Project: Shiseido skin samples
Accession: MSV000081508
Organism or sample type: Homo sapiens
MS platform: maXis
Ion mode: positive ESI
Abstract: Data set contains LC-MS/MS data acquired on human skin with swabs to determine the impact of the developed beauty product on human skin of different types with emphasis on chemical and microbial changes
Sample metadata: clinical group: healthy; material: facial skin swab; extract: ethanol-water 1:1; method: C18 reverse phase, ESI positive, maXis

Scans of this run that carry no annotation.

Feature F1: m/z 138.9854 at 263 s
120.9796	100
84.9569	85
102.9695	51

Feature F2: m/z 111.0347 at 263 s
97.0254	100
100.0311	36
89.0255	30
87.0036	23

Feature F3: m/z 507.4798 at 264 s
505.3327	100
498.4969	92
246.9218	88
324.8526	80
321.8897	79
476.9189	75
499.0013	75
348.1412	74
396.0032	72
191.1079	67
367.1676	67
354.0536	63
273.9328	61
382.8383	61
432.8771	59
380.9205	54
207.0967	53
344.9290	53
499.6537	53
406.4084	52
352.8789	51
247.9316	50
218.1449	49
391.8481	49
468.8371	48
223.0607	47
237.1488	47
369.8886	47
299.0952	46
488.8008	45
505.2383	45
133.0827	44
442.4784	43
488.2652	43
435.7853	42
242.9086	41

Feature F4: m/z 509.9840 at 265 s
507.4984	100
498.4865	43
498.9933	23
159.0776	20
395.4883	19
375.8189	18
444.4391	18
161.1323	17
184.0738	16
376.9274	16
298.8855	14
423.1485	14
451.4755	14
492.8327	14
508.3430	14
508.0078	14
461.8684	13
356.0467	13
481.0092	13
493.3160	13
271.0892	13
305.1826	13
391.2105	12
340.1241	12
449.2437	12
240.0613	12
500.9923	11
488.4993	11
414.9716	10
498.5847	10
221.1358	10
479.3052	10
442.4891	10
453.9970	10
417.0359	9
442.9984	9

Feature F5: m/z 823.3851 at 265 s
453.3362	100
647.3752	13
454.3376	11
627.1853	8
726.6351	8
243.1711	8
648.3832	8
267.2144	7
290.0757	7
682.2214	7
622.9075	7
235.1707	7
771.1988	6
520.7595	6
147.1173	6
345.0999	6
271.0962	6
678.3833	6
731.2590	6
768.3391	6
370.6757	6
227.1571	6
693.9468	6
261.0885	6
720.1501	6
513.2926	6
433.0318	6
593.1929	5
724.5703	5
209.0752	5
383.2621	5
246.0027	5
487.1864	5
672.1308	5
723.4583	5
264.9974	5

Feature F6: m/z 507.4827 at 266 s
343.1143	100
498.4970	97
385.9821	90
497.9211	88
451.9956	85
493.6674	83
210.0179	82
474.1411	82
310.1361	81
396.8338	80
505.3234	80
289.0922	78
460.5116	78
265.0617	75
491.8118	75
337.3175	73
449.3235	72
299.9051	72
371.0693	68
368.8831	67
235.0456	66
260.9354	65
330.9661	64
366.2347	64
464.8677	62
421.1691	62
505.2279	62
136.9978	59
488.8492	58
505.2784	58
446.1214	55
452.7898	55
460.1736	55
151.1124	54
486.7227	54
341.9407	53

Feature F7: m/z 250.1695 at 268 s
147.1150	100
109.0648	78
234.9467	71
208.8828	68
194.9891	66
227.9583	48
219.0802	15

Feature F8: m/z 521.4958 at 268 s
507.4993	100
498.9963	47
507.9886	47
498.4878	44
519.2904	29
446.0270	26
426.9989	23
99.0450	22
438.8297	21
188.1487	20
162.0531	20
306.9643	20
510.5113	19
367.8268	19
291.1130	19
389.9175	19
439.2549	18
263.1711	17
466.3162	17
442.4892	17
181.1357	16
489.4824	16
228.1631	16
495.3112	15
517.0020	15
516.5077	15
346.2270	15
384.2380	15
420.7951	14
203.0803	14
435.2027	14
340.9218	14
384.8410	14
226.8986	14
319.0478	14
193.1185	13

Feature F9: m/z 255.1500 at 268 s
195.1388	100
251.9379	18
196.1460	18
218.9345	16
235.9526	13
230.9375	12
210.1704	11
221.0319	10
167.1360	8
227.0582	8
247.1669	8
221.1464	5
177.9811	3
219.7730	2

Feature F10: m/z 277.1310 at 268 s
259.0901	100
248.1140	98
272.9200	90
266.9544	57
242.1450	54
260.9253	32

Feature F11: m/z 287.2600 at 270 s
226.2163	100
227.2219	22
270.2394	21
266.0276	7
255.1512	6
256.1095	5
271.2353	5
267.2581	5
268.1304	4
231.0873	4
97.1003	3
187.0255	3
133.0615	3
241.1753	3
271.1687	2
228.0210	2
285.6987	2
121.0683	2

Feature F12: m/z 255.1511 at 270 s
255.1542	100
195.1388	56
163.0671	33
167.1395	27
170.9798	24
234.9493	23
165.0905	23
137.0935	22
237.0699	21
151.0016	20
196.1394	20
237.1477	19
231.0506	19
199.9195	13
217.9388	13
193.1561	13

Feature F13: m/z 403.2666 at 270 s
226.2149	100
270.2391	62
284.2275	12
271.2499	7
284.2480	7
264.8442	7
348.8779	6
202.1044	6
226.2795	6
211.9487	6
315.3898	6
360.2592	6
363.8665	6
382.8818	6
279.1039	5
354.9094	5
373.0487	5
285.1118	5
353.8885	5
305.1572	5
228.2257	4
226.1831	4
232.9240	4
341.2467	4
390.8035	4
343.1980	3
387.2409	3
350.8665	3
386.2770	3

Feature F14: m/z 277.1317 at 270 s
173.0493	100
273.0106	83
219.0637	70
194.9044	65
251.9140	62
266.9451	62
212.9195	59
218.0924	59
238.1449	54
217.0922	51
257.2401	37
201.0476	31

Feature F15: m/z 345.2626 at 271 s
226.2159	100
227.2182	15

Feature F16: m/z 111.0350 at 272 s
99.0119	100
88.0190	77
99.0573	69
100.0292	24

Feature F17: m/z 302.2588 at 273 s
266.2484	100
236.2351	51
226.2112	35
237.2421	35
183.1727	34
237.8735	18
248.2363	16
201.1884	16
200.1983	15
207.0356	15
284.2855	15
246.2275	15
291.1131	14
284.2559	13
267.2414	12
235.1176	12
239.1155	12
218.8891	11
234.2161	11
264.2294	10
264.2620	10
264.0975	9
283.2032	9
272.9219	8
269.2298	8
258.9254	7
281.0648	6
285.2142	6
295.8631	6
284.2213	5
243.9560	3

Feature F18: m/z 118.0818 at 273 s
118.0851	100
98.5114	15

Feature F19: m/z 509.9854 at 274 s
507.4950	100
508.0136	39
464.5178	35
498.5031	32
383.3543	30
490.1330	28
389.7107	27
302.8820	26
160.0832	26
507.6867	25
144.0800	25
498.4538	25
377.9397	24
473.1820	23
434.1270	23
395.4759	22
315.8107	21
442.4780	21
446.8069	21
179.1454	20
350.9638	20
267.0692	20
453.9546	20
501.2073	20
437.8234	20
500.4984	19
133.1075	19
177.1438	19
184.0755	19
289.1737	19
498.5546	18
507.2444	17
423.4719	17
166.0594	17
425.8265	17
459.2820	17

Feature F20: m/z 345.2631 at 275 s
226.2164	100
227.2153	22
269.9203	9
147.1092	8
225.8695	7
333.3959	7
220.1019	6
329.8871	6
202.1099	5
308.2886	5
343.1786	5
289.0834	5
147.0451	5

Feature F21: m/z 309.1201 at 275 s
206.9216	100
221.8631	67
183.1001	66
256.8824	65
299.9059	65
123.0789	59
233.9960	57
291.2146	47
291.1891	46
163.0726	46
269.2960	15
283.3149	11

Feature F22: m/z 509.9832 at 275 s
507.5025	100
498.4904	54
209.1510	19
433.9549	16
507.9961	16
466.8896	13
100.0183	13
330.9740	13
482.2799	13
163.1062	12
297.9084	11
177.1221	11
461.0101	11
321.1461	11
500.4936	10
453.9309	10
396.9329	9
498.5333	9
239.0012	9
490.8099	9
250.9088	8
507.8168	8
454.8939	8
480.4773	8
507.2798	8
206.9885	8
505.3540	8
375.9895	8
489.8058	7
227.1294	7
508.2843	7
227.0692	7
498.0674	7
368.9698	7

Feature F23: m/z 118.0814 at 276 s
118.0848	100
95.3894	5

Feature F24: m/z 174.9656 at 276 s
156.9601	100
138.9552	62
151.9449	58
123.0526	12

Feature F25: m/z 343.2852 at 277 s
240.2323	100
241.2348	16
226.2180	6

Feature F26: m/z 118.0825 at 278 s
83.0260	100

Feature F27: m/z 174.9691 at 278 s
156.9730	100
157.0175	47

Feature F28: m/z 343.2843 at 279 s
240.2314	100
241.2348	15

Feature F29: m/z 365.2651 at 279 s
262.2152	100
300.8978	100
358.7532	96
307.2661	95
348.1571	92
221.1511	83
230.8826	83
363.2655	82
241.0743	80
125.1213	75
139.0783	75
209.0489	71
363.1993	64
349.2314	55
254.8648	52
320.8874	50
363.0262	48
235.0938	37
281.1384	37
244.1657	32
196.2263	14

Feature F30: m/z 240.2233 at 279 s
220.1019	100
223.1331	100
228.9707	91
224.0488	65

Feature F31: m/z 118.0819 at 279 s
118.0851	100
99.0404	21
98.9992	13
87.8828	4

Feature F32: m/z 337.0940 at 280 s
335.2183	100
292.9067	74
335.1797	48
239.1051	40
285.1067	39
290.9097	39
159.1186	39
285.0572	38
294.1530	38
268.1065	38
219.7475	35
305.1579	34
327.9198	33
224.8885	33
317.2044	30
222.0266	30
252.8783	30
202.1003	29
268.8940	25
294.1264	19

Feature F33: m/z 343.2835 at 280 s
240.2303	100
241.2380	14
226.2137	11
294.9120	6
275.1158	5
288.8942	5
253.9184	4
99.0469	4
165.0706	4
262.1897	4
123.1132	3
207.0811	3
315.1404	3
159.0427	2
243.0002	2
171.0850	2
326.8912	2

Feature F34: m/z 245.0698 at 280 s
224.1214	100
115.9626	51
186.0065	49
154.1379	13
228.0534	11

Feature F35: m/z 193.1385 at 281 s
83.0734	100
82.0641	32
158.9690	23
110.0934	19
138.1385	16
101.0928	15
174.9714	14
134.9394	11
84.0794	11
134.0679	11
83.1001	11
149.1111	10
183.0195	7
177.1756	2

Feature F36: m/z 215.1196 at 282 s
105.0545	100
106.0559	16
177.9323	14
104.0481	13
174.9278	13
193.0341	12
197.0451	12
190.9636	12
167.9463	9
197.9711	8
107.1455	4

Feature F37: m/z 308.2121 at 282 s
254.8761	100
250.1095	92
297.9052	90
131.0876	89
230.1100	76
187.1481	75
209.1511	71
278.2112	59
281.1080	47
270.9222	39
110.0956	23
234.1139	16
261.1830	12

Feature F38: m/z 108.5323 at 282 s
98.5102	100
99.5304	16
79.0128	13
99.6586	4

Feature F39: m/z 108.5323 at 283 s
98.5099	100
99.5311	46
89.5088	30
87.0062	27
95.1383	14

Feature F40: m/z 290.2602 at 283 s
279.0317	100
260.1272	88
221.1226	86
215.8883	82
231.0732	79
101.0583	75
254.2669	74
118.0832	70
283.0910	70
143.0976	68
214.0616	68
266.0082	67
254.9012	61
278.9455	61
155.0132	60
185.0463	58
273.1971	58
218.8926	48
254.2505	48
272.2596	37
271.1381	28
